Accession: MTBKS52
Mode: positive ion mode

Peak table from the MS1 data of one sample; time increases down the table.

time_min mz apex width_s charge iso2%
13.30 484.281 3.5e1 8 - -
13.30 141.002 2.5e1 6 - -
13.31 338.290 5.4e1 6 - -
13.31 448.258 4.6e1 7 - -
13.31 1023.459 1.8e1 5 - -
13.31 291.113 1.8e1 4 - -
13.32 165.993 1.3e1 4 - -
13.32 125.977 1.2e1 4 - -
13.33 271.102 3.8e1 16 - -
13.33 973.460 2.2e1 7 - -
13.33 145.955 1.4e1 4 - -
13.34 918.527 3.3e1 10 - -
13.34 526.440 3.3e1 6 - -
13.34 536.203 2.8e1 6 - -
13.34 570.450 1.6e1 7 - -
13.34 269.106 1.5e1 5 - -
13.34 448.263 4.8e1 4 - -
13.34 113.965 2.1e1 7 - -
13.34 639.134 1.8e1 4 - -
13.35 966.538 5.0e1 9 - -
13.35 509.290 3.0e1 6 - -
13.35 492.279 1.7e1 5 - -
13.35 144.989 1.4e1 5 - -
13.36 290.615 4.9e1 7 - -
13.36 511.236 2.6e1 4 - -
13.36 101.076 2.5e1 9 - -
13.36 245.882 1.4e1 2 - -
13.37 512.232 2.2e1 4 - -
13.38 143.965 4.5e1 20 - -
13.38 537.198 4.3e1 19 - -
13.39 966.561 3.6e1 7 - -
13.39 493.189 1.7e1 5 - -
13.39 947.531 1.3e1 4 - -
13.39 270.601 2.0e1 9 - -
13.40 491.277 5.2e1 9 - -
13.40 482.411 2.6e1 4 - -
13.40 137.969 1.2e1 15 - -
13.41 302.984 5.7e1 7 - -
13.41 142.996 1.4e1 4 - -
13.42 304.986 2.3e1 3 - -
13.42 241.889 1.8e1 4 - -
13.42 165.989 1.6e1 6 - -
13.43 578.207 3.1e1 3 - -
13.43 532.375 1.5e1 7 - -
13.43 467.268 1.4e1 5 - -
13.43 641.128 1.2e1 6 - -
13.44 113.017 2.1e1 5 - -
13.44 117.964 1.4e1 4 - -
13.45 291.611 2.3e1 5 - -
13.45 138.984 1.2e1 4 - -
13.45 156.991 1.2e1 4 - -
13.45 487.366 4.2e1 7 - -
13.45 435.263 3.0e1 5 - -
13.45 1021.453 2.4e1 14 - -
13.45 223.992 1.8e1 7 - -
13.45 687.135 1.0e1 4 - -
13.48 491.284 3.3e1 14 - -
13.49 509.297 3.0e1 6 - -
13.49 113.969 1.9e1 9 - -
13.50 443.342 3.1e1 8 - -
13.50 484.290 3.1e1 5 - -
13.50 243.891 2.5e1 6 - -
13.50 418.253 2.3e1 8 - -
13.50 140.999 3.2e1 12 - -
13.50 300.987 2.5e1 5 - -
13.50 270.602 1.7e1 3 - -
13.50 245.888 1.3e1 3 - -
13.50 245.237 1.1e1 4 - -
13.51 139.996 5.0e1 4 - -
13.51 271.095 3.2e1 4 - -
13.52 182.973 3.4e1 3 - -
13.52 143.968 3.2e1 4 - -
13.52 487.356 2.0e1 4 - -
13.53 115.970 2.8e1 15 - -
13.53 685.127 1.3e1 7 - -
13.54 113.965 1.9e1 4 - -
13.55 186.985 3.6e1 6 - -
13.55 538.191 1.9e1 8 - -
13.55 640.152 1.2e1 5 - -
13.55 534.295 1.2e1 6 - -
13.56 182.965 2.7e1 5 - -
13.56 292.119 1.1e1 6 - -
13.56 540.198 3.6e1 3 - -
13.56 536.192 2.9e1 5 - -
13.57 537.198 2.7e1 4 - -
13.57 243.887 2.5e1 7 - -
13.57 165.991 1.6e1 5 - -
13.57 918.510 1.4e1 3 - -
13.57 746.570 1.1e1 7 - -
13.58 443.345 3.1e1 8 - -
13.58 113.018 3.0e1 7 - -
13.58 509.287 2.5e1 7 - -
13.58 484.279 2.2e1 11 - -
13.59 457.240 1.3e1 4 - -
13.60 114.023 1.1e1 5 - -
13.61 302.983 5.0e1 4 - -
13.61 506.270 2.5e1 4 1 -
13.61 304.985 2.5e1 11 - -
13.61 102.133 1.1e1 6 - -
13.61 112.521 3.4e1 50 - -
13.61 271.103 2.6e1 8 - -
13.62 448.265 5.4e1 10 - -
13.62 966.559 3.1e1 6 - -
13.62 142.995 1.3e1 4 - -
13.63 541.199 5.7e1 7 - -
13.63 290.620 4.6e1 3 2 -
13.63 182.973 3.1e1 9 - -
13.63 579.203 1.5e1 3 - -
13.64 270.602 2.1e1 7 - -
13.64 511.235 1.9e1 5 - -
13.64 580.222 1.4e1 4 - -
13.65 965.542 6.2e1 4 1 -
13.65 302.989 5.1e1 15 - -
13.65 158.965 1.6e1 5 - -
13.65 100.015 1.5e1 11 - -
13.66 578.204 2.6e1 5 - -
13.66 537.197 2.5e1 7 - -
13.66 137.967 1.1e1 5 - -
13.67 540.195 3.4e1 9 - -
13.67 290.616 5.0e1 4 - -
13.68 607.267 1.5e1 4 - -
13.68 377.339 1.1e1 7 - -
13.68 399.406 1.1e1 4 - -
13.69 302.986 4.8e1 5 - -
13.69 291.612 2.5e1 4 - -
13.70 117.965 1.3e1 9 - -
13.71 101.075 2.7e1 15 - -
13.71 641.132 1.1e1 5 - -
13.72 101.072 2.3e1 10 - -
13.72 277.225 2.0e1 6 - -
13.72 139.993 6.3e1 15 - -
13.72 115.967 1.8e1 3 - -
13.72 509.304 1.3e1 3 - -
13.73 113.970 1.4e1 7 - -
13.74 491.182 1.9e1 5 - -
13.74 110.022 1.9e1 18 - -
13.74 284.924 1.4e1 5 - -
13.74 154.976 1.2e1 5 - -
13.75 110.019 2.4e1 4 - -
13.75 145.961 2.3e1 11 - -
13.76 280.272 2.4e1 13 - -
13.76 290.618 2.0e1 3 - -
13.76 142.997 1.6e1 5 - -
13.76 702.550 1.3e1 5 - -
13.76 101.509 1.2e1 8 - -
13.77 312.265 4.0e1 6 - -
13.77 186.986 2.6e1 6 - -
13.77 399.320 1.6e1 7 - -
13.77 418.254 1.6e1 3 - -
13.78 100.511 5.9e1 44 - -
13.78 524.376 4.6e1 3 - -
13.78 790.597 1.5e1 10 - -
13.79 526.446 1.5e1 6 - -
13.79 466.423 1.3e1 4 - -
13.80 138.980 1.5e1 4 - -
13.82 115.969 2.7e1 3 - -
13.82 385.306 1.7e1 5 - -
13.83 443.342 1.5e1 5 - -
13.83 284.916 1.7e1 11 - -
13.84 102.127 1.1e1 3 - -
13.85 141.963 3.5e1 8 - -
13.85 524.384 3.0e1 5 - -
13.85 364.346 1.1e1 4 - -
13.86 143.965 5.1e1 29 - -
13.86 142.991 1.6e1 8 - -
13.87 112.523 2.4e1 6 - -
13.87 338.284 2.0e1 3 - -
13.88 115.971 2.4e1 4 - -
13.88 154.972 1.5e1 4 - -
13.89 140.999 3.7e1 19 - -
13.89 746.573 1.3e1 4 - -
13.89 137.969 1.2e1 8 - -
13.91 337.287 3.0e1 4 - -
13.92 452.411 1.8e1 4 - -
13.93 115.968 2.4e1 9 - -
13.93 241.886 1.4e1 4 - -
13.94 537.186 1.4e1 3 - -
13.94 338.342 1.2e1 5 - -
13.94 408.359 1.1e1 4 - -
13.94 154.971 1.2e1 5 - -
13.95 337.281 3.0e1 6 - -
13.95 702.546 1.1e1 5 - -
13.97 182.965 3.0e1 4 - -
13.97 284.922 1.3e1 4 - -
13.97 101.511 1.1e1 9 - -
13.98 243.893 3.5e1 15 - -
13.98 685.114 1.1e1 5 - -
13.99 145.961 2.2e1 11 - -
13.99 241.895 2.0e1 5 - -
13.99 482.406 1.5e1 4 - -
13.99 641.123 1.4e1 5 - -
13.99 102.130 1.3e1 6 - -
13.99 142.991 1.6e1 5 - -
14.00 111.524 5.1e1 43 - -
14.00 917.531 1.4e1 6 - -
14.01 290.618 4.6e1 7 - -
14.01 112.524 2.7e1 6 - -
14.01 1021.463 2.1e1 3 - -
14.03 270.607 3.5e1 7 - -
14.03 467.270 3.3e1 4 - -
14.03 141.991 3.3e1 6 - -
14.03 140.999 3.1e1 5 - -
14.03 186.988 2.6e1 3 - -
14.03 110.022 1.6e1 16 - -
14.03 142.998 1.5e1 9 - -
14.04 110.018 1.3e1 6 - -
14.05 1022.479 1.3e1 6 - -
14.06 540.693 1.5e1 4 - -
14.07 165.997 1.7e1 5 - -
14.08 141.966 2.8e1 4 - -
14.08 272.097 1.5e1 7 - -
14.08 113.966 1.4e1 9 - -
14.08 399.311 1.3e1 4 - -
14.09 337.159 3.7e1 9 - -
14.09 452.397 2.9e1 7 - -
14.09 284.921 1.4e1 5 - -
14.09 579.202 1.3e1 5 - -
14.10 337.280 3.5e1 3 - -
14.10 967.547 1.9e1 5 - -
14.10 947.524 1.6e1 4 - -
14.10 540.441 1.2e1 3 - -
14.10 182.970 3.9e1 10 - -
14.10 109.108 1.2e1 5 - -
14.11 112.521 3.2e1 8 - -
14.11 261.233 2.1e1 4 - -
14.11 332.157 1.2e1 4 - -
14.12 115.969 2.1e1 5 - -
14.12 987.539 1.7e1 7 - -
14.12 482.399 1.5e1 4 - -
14.13 511.236 3.7e1 13 1 -
14.13 537.203 3.4e1 7 - -
14.13 502.225 2.6e1 5 - -
14.13 223.995 2.4e1 13 - -
14.14 270.611 3.6e1 4 - -
14.14 1022.465 2.1e1 4 - -
14.15 140.997 2.4e1 5 - -
14.15 466.423 1.7e1 4 - -
14.16 1023.472 3.2e1 7 - -
14.16 417.253 2.8e1 4 - -
14.16 113.018 2.7e1 5 - -
14.16 526.433 2.3e1 8 - -
14.17 1021.451 3.6e1 9 - -
14.17 484.285 2.3e1 7 - -
14.18 290.615 4.4e1 9 2 -
14.18 112.524 3.0e1 3 - -
14.18 640.146 1.1e1 4 - -
14.19 1019.472 1.4e1 4 - -
14.19 613.221 1.2e1 3 - -
14.20 968.557 2.3e1 5 - -
14.20 685.131 2.2e1 17 - -
14.20 397.391 1.7e1 4 - -
14.21 966.548 3.4e1 16 - -
14.21 526.446 2.4e1 5 - -
14.21 540.692 1.9e1 5 - -
14.21 539.693 1.6e1 2 - -
14.21 506.262 3.4e1 13 - -
14.21 570.468 3.0e1 4 - -
14.21 532.397 2.5e1 4 - -
14.21 687.121 1.8e1 3 - -
14.21 284.921 1.7e1 7 - -
14.21 538.206 1.6e1 7 - -
14.21 989.540 1.2e1 6 - -
14.22 712.483 1.4e1 5 - -
14.23 733.451 3.5e1 5 - -
14.23 537.209 2.6e1 5 - -
14.23 549.427 2.3e1 7 - -
14.24 531.412 4.3e1 10 - -
14.24 543.200 2.4e1 5 - -
14.25 291.616 2.5e1 13 - -
14.25 165.996 1.7e1 4 - -
14.26 111.525 5.6e1 31 - -
14.26 141.991 3.1e1 3 - -
14.26 304.980 2.0e1 3 - -
14.26 734.465 1.5e1 5 - -
14.27 186.993 2.2e1 7 - -
14.27 641.120 1.9e1 5 - -
14.27 113.021 2.9e1 13 - -
14.27 112.521 2.9e1 5 - -
14.27 1022.467 2.7e1 5 - -
14.27 968.571 2.2e1 4 - -
14.27 580.227 2.0e1 3 - -
14.27 987.523 1.6e1 5 - -
14.27 355.291 1.2e1 10 - -
14.28 639.121 3.1e1 3 - -
14.28 1123.392 1.4e1 9 - -
14.29 312.268 3.6e1 4 - -
14.29 532.393 2.1e1 3 - -
14.29 687.139 2.0e1 5 - -
14.30 506.277 3.5e1 4 - -
14.30 291.619 2.9e1 3 - -
14.30 482.407 2.6e1 4 - -
14.30 526.447 1.8e1 5 - -
14.30 102.134 1.6e1 6 - -
14.31 487.360 2.6e1 11 - -
14.31 969.570 2.6e1 4 - -
14.31 511.242 2.3e1 4 - -
14.31 115.971 2.0e1 18 - -
14.32 141.001 3.1e1 9 - -
14.32 269.107 1.5e1 5 - -
14.32 378.366 1.4e1 6 - -
14.32 536.196 1.7e1 5 - -
14.32 570.444 1.5e1 4 - -
14.32 502.734 1.3e1 6 - -
14.32 682.159 1.2e1 4 - -
14.33 243.892 3.7e1 6 - -
14.33 304.980 2.6e1 4 - -
14.33 271.601 1.9e1 4 - -
14.33 417.257 1.7e1 2 - -
14.34 508.289 1.9e1 6 - -
14.35 143.964 4.5e1 5 - -
14.35 290.620 3.4e1 14 - -
14.35 1024.474 2.4e1 4 - -
14.35 141.991 2.1e1 4 - -
14.35 1026.460 1.2e1 4 - -
14.36 271.106 5.8e1 13 - -
14.36 512.235 2.6e1 12 - -
14.37 686.135 1.3e1 4 - -
14.37 137.973 1.1e1 6 - -
14.38 186.986 2.8e1 9 - -
14.38 639.137 2.5e1 10 - -
14.38 141.961 1.7e1 5 - -
14.38 433.241 1.3e1 4 - -
14.38 113.018 2.6e1 8 - -
14.38 1025.480 1.9e1 4 - -
14.38 949.538 1.8e1 5 - -
14.39 543.210 4.4e1 30 - -
14.39 141.983 3.9e1 3 - -
14.39 1021.452 3.5e1 8 - -
14.39 1022.473 1.5e1 4 - -
14.40 140.998 3.3e1 5 - -
14.40 582.245 1.2e1 5 - -
14.41 540.199 5.4e1 9 - -
14.41 1023.492 3.3e1 8 - -
14.41 292.624 1.3e1 6 - -
14.42 542.203 3.9e1 17 - -
14.42 687.137 2.0e1 5 - -
14.43 182.969 5.2e1 4 - -
14.43 312.270 4.8e1 4 - -
14.43 452.399 3.0e1 6 - -
14.43 1024.478 2.0e1 10 - -
14.44 271.600 1.9e1 4 - -
14.45 143.965 5.6e1 10 - -
14.45 966.537 2.7e1 7 - -
14.45 367.200 2.2e1 6 - -
14.46 967.550 4.9e1 7 - -
14.46 506.264 3.7e1 4 - -
14.46 352.328 2.9e1 8 - -
14.46 284.919 2.5e1 13 - -
14.46 544.201 1.4e1 6 - -
14.46 114.022 1.1e1 6 - -
14.47 1023.473 3.1e1 5 - -
14.47 512.243 2.5e1 7 - -
14.47 245.891 1.1e1 3 - -
14.48 352.335 2.6e1 7 - -
14.48 337.282 1.7e1 4 - -
14.48 480.485 1.3e1 3 - -
14.49 969.585 2.5e1 5 - -
14.49 141.986 3.9e1 5 - -
14.49 537.199 2.6e1 5 - -
14.49 466.430 1.5e1 6 - -
14.50 304.981 2.9e1 5 - -
14.50 468.294 2.8e1 4 - -
14.51 1021.450 2.0e1 5 - -
14.51 101.511 1.2e1 5 - -
14.53 968.561 3.4e1 14 - -
14.53 142.994 1.5e1 7 - -
14.54 512.239 2.9e1 6 - -
14.54 113.021 2.9e1 5 - -
14.54 641.136 2.4e1 3 - -
14.54 508.284 1.8e1 4 - -
14.54 513.755 1.4e1 4 - -
14.54 183.970 1.3e1 5 - -
14.54 503.219 1.3e1 5 - -
14.54 526.454 1.3e1 6 - -
14.55 639.138 3.1e1 5 - -
14.55 1025.492 1.9e1 3 - -
14.55 110.022 1.1e1 4 - -
14.56 528.339 1.5e1 6 - -
14.56 610.641 1.2e1 4 - -
14.56 144.994 1.1e1 4 - -
14.57 302.984 5.6e1 8 - -
14.57 540.209 4.7e1 5 - -
14.57 989.547 1.7e1 4 - -
14.57 689.148 1.1e1 5 - -
14.58 141.981 3.2e1 5 - -
14.58 304.984 2.8e1 6 - -
14.58 115.967 2.0e1 7 - -
14.58 578.591 1.1e1 6 - -
14.60 511.235 2.3e1 6 - -
14.60 947.530 1.4e1 5 - -
14.60 967.566 5.4e1 13 - -
14.60 537.193 2.3e1 6 - -
14.60 641.121 2.2e1 3 - -
14.60 245.890 1.9e1 6 - -
14.60 548.510 1.1e1 5 - -
14.61 271.611 1.8e1 4 - -
14.61 582.223 1.5e1 5 - -
14.61 682.147 1.2e1 5 - -
14.62 968.550 2.8e1 5 - -
14.62 503.233 1.1e1 6 - -
